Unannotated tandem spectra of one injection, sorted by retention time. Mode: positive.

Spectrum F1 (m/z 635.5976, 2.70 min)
# M (5-25%)
115.0414, 150.0468, 159.0794, 183.1350, 185.0397, 201.1079, 207.0633, 211.1278, 213.1429, 235.0991, 237.1149, 283.1180, 300.1421, 340.1612, 374.1009, 383.1249, 384.1730, 513.2214, 531.2391
# S (25-60%)
120.0714, 126.0452, 129.0920, 157.0486, 174.0738, 175.1058, 186.1092, 199.0924, 202.0661, 260.0677, 286.1171, 530.7408
# Vs (60-100%)
110.0628, 185.1506, 215.1226, 227.0848, 530.2386

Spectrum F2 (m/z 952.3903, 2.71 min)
# M (5-25%)
110.0629, 120.0711, 126.0451, 174.0746, 175.1052, 185.0418, 204.0697, 246.1636, 260.0667, 302.1265, 332.1106, 357.0786, 374.1017, 377.1934, 459.1850, 487.1770, 513.2174, 589.2169, 634.2329, 678.2692, 733.2961, 842.3490, 870.3466, 871.3508, 880.8721, 888.3917, 889.3942, 890.3958, 949.3530, 949.8582
# S (25-60%)
202.0657, 331.0986, 880.3721, 952.3904
# Vs (60-100%)
879.3674, 879.8688

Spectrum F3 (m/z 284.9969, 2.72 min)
# W (0-5%)
132.0025, 157.0005, 157.9931
# M (5-25%)
92.0415, 109.0384, 130.0056
# Vs (60-100%)
108.0356, 155.9981

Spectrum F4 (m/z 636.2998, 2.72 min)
# W (0-5%)
169.0820, 174.0733, 186.1497, 197.1089, 202.0638, 300.1384, 396.1870, 426.2383, 454.1872
# M (5-25%)
110.0619, 120.0703, 129.0909, 136.0639, 150.0444, 159.0741, 183.1336, 201.1047, 207.0620, 211.1257, 213.1409, 214.1003, 216.1245, 229.1347, 283.1148, 311.1450, 340.1566, 424.2168, 425.2386, 530.2325, 530.7337, 531.2349
# S (25-60%)
185.1481, 186.1070, 199.0901, 227.0830
# Vs (60-100%)
215.1203

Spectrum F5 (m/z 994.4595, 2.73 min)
# W (0-5%)
126.0446, 195.0951, 227.1557, 421.2439, 443.1370, 508.1979, 574.2208, 637.2275, 734.3434, 922.3685, 922.8736
# M (5-25%)
671.2653, 672.2699, 770.3159, 994.4589
# S (25-60%)
769.3137
# Vs (60-100%)
768.3107

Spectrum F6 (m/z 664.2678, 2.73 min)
# M (5-25%)
155.9974, 159.0778, 173.1136, 174.0743, 185.0750, 202.0647, 215.1198, 217.1167, 235.0936, 237.1055, 243.1125, 259.0674, 263.0807, 263.1134, 265.0949, 279.1446, 286.1185, 298.1836, 315.1771, 376.1546, 662.3338
# S (25-60%)
110.0612, 129.0919, 136.0631, 159.0985, 185.1128, 187.0920, 201.1059, 219.1285, 229.0958, 233.1432, 247.1210, 261.1361, 378.2031
# Vs (60-100%)
120.0703, 279.1094

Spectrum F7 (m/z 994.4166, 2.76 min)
# W (0-5%)
120.0646, 129.0856, 136.0528, 167.0922, 185.0676, 187.1199, 195.0881, 201.0966, 212.1185, 227.1498, 228.1015, 229.0956, 229.1262, 230.1354, 237.0965, 244.0705, 244.0991, 295.1065, 324.1877, 332.0943, 356.0643, 372.1278, 376.1542, 421.2237, 431.1535, 514.1673, 637.1951, 771.2967, 991.4459
# M (5-25%)
574.2020, 671.2365, 672.2388, 770.2838, 994.4167
# S (25-60%)
769.2798
# Vs (60-100%)
768.2774

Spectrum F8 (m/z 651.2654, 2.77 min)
# M (5-25%)
129.0930, 136.0651, 143.1072, 158.0864, 159.0784, 171.0979, 186.0791, 199.1646, 200.1228, 201.1058, 207.0623, 228.1175, 233.1453, 255.1903, 261.1371, 279.0944, 299.1542, 358.1830, 417.2161, 446.2120, 545.3041, 574.3250, 576.2375, 590.3216, 593.3387, 651.2633
# S (25-60%)
120.0704, 157.0849, 183.1342, 211.1268, 251.1013, 280.1422, 445.2084
# Vs (60-100%)
185.0771, 298.1523, 592.3340

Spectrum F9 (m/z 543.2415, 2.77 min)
# M (5-25%)
102.0458, 130.0545, 132.0901, 157.1211, 171.0992, 173.0766, 187.0913, 187.1302, 197.1124, 205.0797, 213.0695, 217.0624, 229.1359, 230.0945, 234.1054, 239.0924, 245.1664, 252.1338, 267.0843, 298.1493, 302.1259, 324.1032, 364.2046, 443.1697
# S (25-60%)
110.0623, 129.0917, 136.0648, 159.0779, 166.0463, 201.1064, 215.1233, 223.1356, 380.1626, 437.1782
# Vs (60-100%)
120.0708, 251.1294

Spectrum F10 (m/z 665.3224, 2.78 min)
# M (5-25%)
120.0703, 130.0536, 132.0895, 136.0656, 143.1070, 159.0789, 173.1152, 178.1184, 187.0923, 189.1088, 199.1627, 205.0800, 213.1416, 215.1198, 216.1245, 217.0654, 224.1400, 227.1546, 229.1377, 230.0941, 244.1114, 252.1324, 303.1281, 347.1990, 365.2070, 416.2027, 665.3235
# S (25-60%)
110.0626, 129.0920, 185.1495, 302.1261, 364.2043, 415.1998
# Vs (60-100%)
223.1376, 251.1294, 346.1948

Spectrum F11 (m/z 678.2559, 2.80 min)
# W (0-5%)
112.0797, 125.0632, 126.0849, 146.0526, 153.0928, 157.0883, 183.1028, 185.0459, 189.0639, 206.0887, 213.1117, 229.1061, 235.0980, 241.1084, 256.1295, 300.1412, 389.1586, 590.2361, 590.7346
# M (5-25%)
120.0749, 130.0596, 136.0675, 159.0831, 171.1030, 201.1122, 203.0555, 240.1216, 258.1321, 284.1258, 303.1366, 318.0753, 357.1942
# S (25-60%)
129.0952, 188.0605, 205.0857
# Vs (60-100%)
302.1333

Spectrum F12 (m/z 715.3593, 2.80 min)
# M (5-25%)
110.0652, 156.0673, 157.1246, 185.1182, 201.1128, 212.0915, 213.0866, 229.1053, 229.1414, 230.0655, 239.0995, 245.1718, 270.0584, 288.0858, 300.1374, 313.0965, 337.1322, 354.1559, 355.1422, 358.1159, 372.1664, 383.1349, 426.1742, 443.1993, 454.1693, 472.1957, 482.1721, 539.2556, 556.2812, 567.2466, 584.2714, 692.3011
# S (25-60%)
172.0616, 400.1594, 471.1936
# Vs (60-100%)
287.0835

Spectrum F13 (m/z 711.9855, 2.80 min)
# M (5-25%)
120.0743, 157.1242, 172.0626, 184.0988, 185.1172, 195.0759, 201.1111, 228.1213, 229.1058, 239.1010, 245.1698, 247.1298, 270.0581, 290.1137, 325.1678, 355.1418, 358.1171, 372.1683, 411.2107, 426.1767, 443.2004, 454.1724, 483.1750, 584.2718, 671.7955, 693.2997
# S (25-60%)
110.0647, 156.0680, 213.0888, 312.1487, 400.1597, 471.1940, 692.2976
# Vs (60-100%)
212.0913, 287.0834, 482.1739

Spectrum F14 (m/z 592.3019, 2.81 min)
# M (5-25%)
110.0660, 121.0773, 129.0955, 130.0587, 136.0685, 157.0898, 159.0822, 173.1186, 175.0782, 183.1375, 185.0823, 185.1168, 186.1116, 199.1659, 215.1254, 220.1403, 227.1611, 229.1424, 231.1024, 231.1571, 235.0953, 243.1550, 247.0969, 248.1327, 263.1237, 298.1590, 343.1436, 363.1545, 433.2188, 461.2154
# S (25-60%)
215.0901, 247.1301
# Vs (60-100%)
120.0741, 187.0974, 219.1366, 362.1507

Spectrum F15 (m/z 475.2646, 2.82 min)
# W (0-5%)
121.0776, 183.1386, 247.1284
# M (5-25%)
219.1370, 230.1447
# S (25-60%)
120.0742
# Vs (60-100%)
229.1422

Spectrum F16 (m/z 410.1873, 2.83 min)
# W (0-5%)
103.0486, 105.0642, 133.0761, 169.0667, 169.1228, 171.0806, 199.0771, 203.1057, 207.0907, 220.1388, 244.0946, 247.1292, 252.1090, 279.1000, 280.1564, 314.1118, 332.1195
# M (5-25%)
104.0472, 121.0771, 130.0581, 158.0868, 159.0823, 166.0768, 170.0497, 172.1052, 187.0764, 216.1003, 217.1242, 219.1364, 279.1545
# S (25-60%)
132.0734, 206.0880, 251.1068
# Vs (60-100%)
120.0741

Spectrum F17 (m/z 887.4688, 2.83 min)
# M (5-25%)
136.0665, 159.1022, 244.1156, 282.1635, 356.1717, 412.2310, 441.2572, 450.2096, 452.2196, 468.2276, 470.2683, 554.3311, 570.3273, 580.3118, 588.3069, 599.3254, 701.3757, 751.4006
# S (25-60%)
186.0768, 187.0970, 188.1273, 229.1400, 300.1714, 357.1930, 374.2172, 467.2325, 469.2465, 485.2426, 598.3204, 637.3316, 638.3220, 655.3391, 769.4196
# Vs (60-100%)
299.1534, 768.4161, 887.4684

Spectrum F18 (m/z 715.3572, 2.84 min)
# M (5-25%)
129.0939, 130.0558, 143.1081, 159.0798, 172.0627, 183.1376, 202.1156, 211.1315, 217.1076, 219.1333, 233.1517, 245.1729, 261.1473, 263.1266, 286.1240, 288.0870, 312.1455, 314.1184, 328.2050, 399.2352, 400.1560, 438.2056, 468.2111, 471.1953, 472.1937, 482.1700, 514.2205
# S (25-60%)
120.0749, 136.0680, 215.1270, 229.1058, 287.0833, 344.1255, 401.1435, 595.2501
# Vs (60-100%)
201.1116

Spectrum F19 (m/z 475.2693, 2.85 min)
# W (0-5%)
121.0790, 143.1117, 159.0832, 171.1054, 173.1193, 183.1406, 185.1574, 188.0611, 201.1139, 207.1027, 217.1239, 220.1425, 247.1302, 376.2050
# M (5-25%)
136.0689, 219.1388, 230.1469
# S (25-60%)
120.0753
# Vs (60-100%)
229.1441

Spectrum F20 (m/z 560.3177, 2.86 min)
# W (0-5%)
110.0644, 129.0955, 136.0681, 159.0835, 199.1688, 201.1128, 211.1346, 215.1285, 217.1255, 227.1623, 229.1452, 240.1196, 242.1369, 245.1182, 262.1502, 374.2244
# M (5-25%)
188.1018, 234.1576, 300.1772
# S (25-60%)
120.0750, 233.1541, 261.1463
# Vs (60-100%)
187.0990

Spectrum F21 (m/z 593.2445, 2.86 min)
# W (0-5%)
103.0495, 110.0657, 121.0779, 132.0961, 136.0695, 145.0530, 157.1263, 159.0857, 173.1227, 183.1400, 189.0621, 200.1282, 201.1136, 207.1037, 211.1334, 215.1266, 216.0847, 217.1254, 235.0954, 245.1127, 246.1137, 251.1351, 256.1322, 292.1155, 304.1436, 349.1314, 361.1725
# M (5-25%)
129.0962, 185.0826, 188.0618, 205.0871, 274.1063, 303.1381, 449.1978
# S (25-60%)
120.0750
# Vs (60-100%)
302.1360

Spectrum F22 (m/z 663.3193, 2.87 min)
# M (5-25%)
120.0751, 129.0954, 132.0760, 136.0702, 143.1117, 157.1258, 159.0838, 166.0773, 171.1410, 173.1203, 188.0610, 189.0767, 199.1347, 200.1328, 201.1130, 205.0874, 211.1334, 212.0942, 213.0876, 215.1287, 217.0706, 228.1219, 229.1443, 233.1189, 242.1384, 245.1189, 262.1080, 274.0934, 285.1774, 300.1080, 303.1378, 318.1160, 345.2358, 465.1909, 466.1940
# Vs (60-100%)
302.1353

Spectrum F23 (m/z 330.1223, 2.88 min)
# W (0-5%)
93.0677, 138.0885, 148.0724, 162.0762, 167.0369, 168.1004, 184.0567, 189.0448, 191.0582, 246.1083, 268.1377, 282.1205, 286.1294, 289.1508, 296.1304, 298.1465
# M (5-25%)
121.0847, 134.0459, 136.0737, 151.0958, 166.0299, 183.0643, 203.0585, 204.0664, 205.0732, 231.0526, 231.0892, 288.1462, 297.1416, 314.1250, 330.1226
# S (25-60%)
120.0790, 149.0686, 150.0892, 245.1046
# Vs (60-100%)
182.0610

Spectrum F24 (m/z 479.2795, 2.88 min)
# W (0-5%)
103.0556, 143.1150, 144.0765, 173.9423, 183.1094, 183.1476, 189.1002, 200.0705, 213.1550, 217.1223, 218.0962, 283.1411
# M (5-25%)
121.0826, 129.1010, 132.0997, 136.0732, 155.1150, 159.0889, 162.0883, 174.1280, 201.1206, 203.1015, 208.1129, 229.1501, 230.1511, 233.1609, 236.1092, 245.1817, 246.1851, 302.1784, 330.1749
# S (25-60%)
207.1099, 217.0945, 235.1034
# Vs (60-100%)
120.0789, 173.1256

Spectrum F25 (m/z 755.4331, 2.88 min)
# W (0-5%)
120.0791, 130.0489, 136.0715, 199.1762, 228.1308, 230.1107, 247.1414, 254.1447, 286.1484, 324.2222, 368.2263, 415.1917, 432.2199, 433.2158, 510.2997, 755.4335
# M (5-25%)
125.0700, 147.0733, 159.0908, 201.1206, 227.1722, 229.1146, 246.1407, 257.1431, 258.1553, 285.1374, 355.2059, 384.2029, 496.2860, 531.2753, 609.3697
# S (25-60%)
256.1404, 383.2015, 530.2714
# Vs (60-100%)
284.1349, 529.2684

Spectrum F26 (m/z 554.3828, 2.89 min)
# W (0-5%)
110.0695, 129.0990, 136.0728, 156.0739, 159.0879, 166.0847, 185.1638, 187.1072, 201.1210, 213.1556, 229.1141, 233.1619, 243.1663, 326.2381, 327.2448, 329.2235
# M (5-25%)
120.0789, 169.1314, 183.1460, 197.1254, 200.1803, 215.1363, 228.1747, 230.1542, 328.2168
# S (25-60%)
199.1772, 227.1714
# Vs (60-100%)
229.1515

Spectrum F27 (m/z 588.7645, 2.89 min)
# M (5-25%)
110.0695, 136.0723, 143.1148, 157.0553, 171.1087, 215.1366, 217.1290, 228.1002, 230.0753, 242.1459, 243.1404, 263.1334, 276.1267, 290.1120, 326.1658, 347.1635, 434.1483
# S (25-60%)
129.1009, 132.0996, 157.1302, 159.0890, 191.1149, 199.1046, 199.1772, 201.1197, 219.1093, 227.1709, 229.1496, 245.1232, 245.1831, 247.1062, 247.1414, 279.1648, 361.1475
# Vs (60-100%)
120.0789, 173.1252

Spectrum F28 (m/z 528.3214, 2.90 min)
# W (0-5%)
206.1012, 227.1765, 304.1570
# M (5-25%)
188.0716, 199.1815, 205.0984, 303.1545
# Vs (60-100%)
302.1526

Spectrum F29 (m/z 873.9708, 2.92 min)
# M (5-25%)
129.1044, 130.0654, 136.0768, 147.0784, 171.1139, 185.0920, 199.1806, 202.0830, 203.1084, 205.1002, 213.0879, 229.1196, 240.0994, 242.1504, 279.1761, 286.1424, 309.1590, 322.1575, 350.1592, 353.1862, 371.2251, 811.4808
# S (25-60%)
120.0820, 204.0989, 233.1646, 261.1597, 287.1746, 315.1681, 428.2539, 556.3120, 583.3608, 697.4028, 810.4862
# Vs (60-100%)
159.0924, 229.1551, 272.1721

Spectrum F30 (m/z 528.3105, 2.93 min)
# W (0-5%)
110.0699, 120.0792, 125.0697, 157.1308, 185.1260, 189.0704, 206.0948, 227.1736, 256.1405, 304.1494
# M (5-25%)
188.0685, 199.1765, 205.0943, 303.1475
# Vs (60-100%)
302.1460

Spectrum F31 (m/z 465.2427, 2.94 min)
# W (0-5%)
129.1022, 130.0630, 132.0797, 147.0599, 156.0754, 191.1114, 206.0941, 225.0905, 229.1465, 285.0636, 285.1559, 297.1163, 343.1612
# M (5-25%)
121.0816, 146.0569, 159.0884, 189.0710, 205.0940, 234.1651, 261.1548, 318.1786, 344.1685
# S (25-60%)
233.1614
# Vs (60-100%)
120.0790, 188.0675

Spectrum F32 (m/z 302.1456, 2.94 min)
# M (5-25%)
69.9162, 96.0774, 120.0777, 122.0590, 125.0768, 134.0950, 136.1103, 147.0537, 159.1110, 162.0844, 170.0595, 182.0965, 185.1056, 186.1127, 195.0972, 197.0005, 197.0699, 198.0783, 211.0942, 213.0972, 214.1022, 220.0603, 221.0973, 225.0935, 227.1140, 241.0947, 243.1102, 250.0798, 255.1059, 256.0929
# S (25-60%)
130.0635, 138.0909, 181.1018, 226.0722
# Vs (60-100%)
124.0749, 180.0990

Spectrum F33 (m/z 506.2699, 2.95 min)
# W (0-5%)
103.0504, 130.0580, 136.0712, 183.1409, 201.1170, 209.0840, 229.1469, 231.1385, 234.1175, 243.1296, 245.0849, 246.1196, 279.1343, 345.1841, 356.1517, 372.1913, 373.1744, 373.2067, 470.2147, 472.2728, 496.2684
# M (5-25%)
121.0786, 129.0974, 132.0983, 159.0858, 217.0890, 217.1244, 218.1287, 219.1424, 226.1125, 245.1190, 262.1107, 279.1618, 280.1597, 344.1839
# Vs (60-100%)
120.0765

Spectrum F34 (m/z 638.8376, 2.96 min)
# M (5-25%)
132.0962, 159.0861, 181.0902, 185.1231, 198.1156, 229.1112, 233.1571, 256.1931, 260.0803, 284.1140, 285.1907, 313.1404, 328.1382, 333.1461, 398.2198, 401.1448, 407.2491, 522.2712, 587.2477
# S (25-60%)
120.0770, 129.0977, 143.1134, 147.1077, 159.1062, 199.1722, 209.0851, 226.1123, 228.1275, 286.1314, 294.1708, 302.1241, 355.1489, 474.1689
# Vs (60-100%)
171.1056, 229.1474, 284.1853

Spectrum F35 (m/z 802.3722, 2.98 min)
# W (0-5%)
398.1617
# M (5-25%)
125.0684, 129.0992, 143.1145, 159.0881, 171.1081, 187.0818, 218.1162, 228.1294, 229.1139, 244.1248, 257.1432, 275.1151, 285.1360, 288.1478, 300.1480, 301.1579, 315.1387, 357.1691, 371.1629, 413.1905, 432.2140, 470.2484, 512.2400, 531.2695, 583.3317, 685.2937, 802.3784
# S (25-60%)
217.1135, 246.1390, 256.1387, 274.1118, 412.1886, 530.2672
# Vs (60-100%)
284.1338, 529.2659

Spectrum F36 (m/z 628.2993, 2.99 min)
# W (0-5%)
121.0805, 129.0983, 133.0805, 141.0975, 142.1037, 162.0504, 187.0819, 187.1382, 197.1276, 201.1218, 208.0559, 229.1492, 262.1570, 277.1165, 300.1640, 301.1429, 323.1343, 353.1330, 369.1552, 447.2272, 448.2280, 628.3030
# M (5-25%)
120.0786, 130.0624, 132.0787, 136.0735, 144.0768, 160.0914, 170.0559, 234.1617, 261.1548, 352.1281, 368.1529
# S (25-60%)
233.1596
# Vs (60-100%)
159.0882, 351.1258

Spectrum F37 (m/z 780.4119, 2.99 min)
# M (5-25%)
136.0723, 205.0934, 227.1692, 233.1601, 261.1552, 273.1537, 277.1455, 289.1487, 300.1858, 302.1425, 303.1473, 319.1776, 323.1328, 334.1718, 340.1567, 431.2564, 432.2568, 437.2130, 447.2511, 454.2424, 482.2372, 549.2947, 567.3268, 595.3174, 780.4099
# S (25-60%)
221.0864, 318.1738, 369.1567, 436.2124, 453.2403, 566.3203, 594.3170
# Vs (60-100%)
120.0783, 187.1029, 368.1519, 481.2335

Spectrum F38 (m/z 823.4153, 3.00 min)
# M (5-25%)
159.0866, 173.1248, 185.0850, 197.1261, 201.1233, 205.1272, 212.0949, 213.0798, 226.1152, 229.1106, 229.1306, 235.1003, 242.1462, 246.1187, 263.1329, 267.1425, 270.1389, 295.1352, 302.1643, 358.1641, 376.1911, 382.1656, 417.2090, 496.2062, 506.2201, 522.2574, 523.2503, 610.3010, 823.4033
# S (25-60%)
120.0783, 136.0715, 215.1349, 228.1295, 375.1950, 609.2894
# Vs (60-100%)
200.1352

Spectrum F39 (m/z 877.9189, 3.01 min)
# M (5-25%)
125.0688, 130.0630, 183.1105, 185.1619, 213.1563, 242.1098, 285.1385, 301.1617, 315.1400, 400.1882, 410.1775, 413.1912, 416.1353, 428.1847, 432.2158, 470.1417, 487.1674, 512.2415, 569.2097, 586.2354, 682.2966, 685.3009, 700.3188, 799.3922, 839.3712
# S (25-60%)
159.0890, 228.1310, 229.1144, 246.1411, 256.1410, 284.1354, 412.1898, 530.2696, 699.3181, 798.3861
# Vs (60-100%)
529.2678

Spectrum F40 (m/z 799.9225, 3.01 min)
# M (5-25%)
129.0992, 159.0873, 169.1327, 171.1096, 199.1015, 218.1164, 228.1305, 229.1147, 244.0892, 244.1255, 246.1415, 256.1407, 274.1121, 285.1362, 288.1488, 300.1486, 301.1549, 329.1768, 357.1706, 371.1659, 399.2166, 413.2338, 416.2422, 442.2581, 471.2537, 512.2432, 530.2684, 583.3393, 687.3195, 715.3440
# S (25-60%)
143.1155, 284.1346, 412.1918, 470.2533
# Vs (60-100%)
217.1143, 529.2677

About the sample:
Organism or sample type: Homo sapiens
Mass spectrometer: maXis
Preparation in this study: C18 reversed-phase LC-MS/MS, positive polarity, maXis instrument.
This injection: method: C18 LC-MS/MS, positive mode, maXis; material: stool; clinical group: inflammatory bowel disease
Title: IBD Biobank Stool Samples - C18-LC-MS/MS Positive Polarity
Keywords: Human, IBD, Stool
Accession: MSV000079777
